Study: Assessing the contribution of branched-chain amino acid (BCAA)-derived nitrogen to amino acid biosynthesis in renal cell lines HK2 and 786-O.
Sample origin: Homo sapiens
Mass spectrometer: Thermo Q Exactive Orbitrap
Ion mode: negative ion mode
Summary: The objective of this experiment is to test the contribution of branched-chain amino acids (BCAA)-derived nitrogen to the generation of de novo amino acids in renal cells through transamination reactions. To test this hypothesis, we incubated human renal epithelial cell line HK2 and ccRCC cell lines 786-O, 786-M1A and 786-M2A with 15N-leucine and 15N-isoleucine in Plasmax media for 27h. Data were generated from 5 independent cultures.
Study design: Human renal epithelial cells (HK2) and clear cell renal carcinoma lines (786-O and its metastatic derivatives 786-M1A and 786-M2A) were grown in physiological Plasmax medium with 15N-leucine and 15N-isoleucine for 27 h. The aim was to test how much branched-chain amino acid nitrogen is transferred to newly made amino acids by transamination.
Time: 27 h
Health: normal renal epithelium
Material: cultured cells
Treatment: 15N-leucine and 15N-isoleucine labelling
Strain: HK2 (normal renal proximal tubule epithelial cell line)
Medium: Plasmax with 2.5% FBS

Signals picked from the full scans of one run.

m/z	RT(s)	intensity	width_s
294.871	765	1.8e5	56
309.100	765	6.5e4	24
589.810	765	5.8e4	14
259.021	766	8.8e5	10
356.998	766	2.3e5	13
220.899	766	1.1e5	38
196.932	768	1.9e5	29
196.866	768	1.3e5	13
356.988	768	1.1e5	9
94.030	768	7.7e4	9
164.035	768	7.4e4	8
159.066	768	5.6e4	34
256.235	768	5.3e4	13
118.051	768	5.1e4	14
99.008	768	4.9e4	13
194.955	769	9.9e4	13
203.834	769	5.2e4	10
198.898	770	2.5e5	44
125.900	770	2.1e5	13
275.088	770	2.0e5	9
98.964	770	1.7e5	35
500.984	771	4.4e5	10
402.046	771	2.7e5	9
179.884	771	2.3e5	41
276.084	771	1.0e5	9
207.014	771	6.7e4	11
180.882	771	6.5e4	21
286.069	773	3.4e5	10
403.007	773	1.9e5	10
146.045	773	1.3e5	18
176.889	773	1.1e5	46
112.985	773	9.7e4	277
742.067	773	8.5e4	8
325.064	773	8.0e4	10
691.776	773	5.4e4	11
198.892	774	5.3e5	44
128.035	774	1.7e5	257
180.899	774	1.5e5	79
489.074	774	7.2e4	10
86.024	774	6.4e4	163
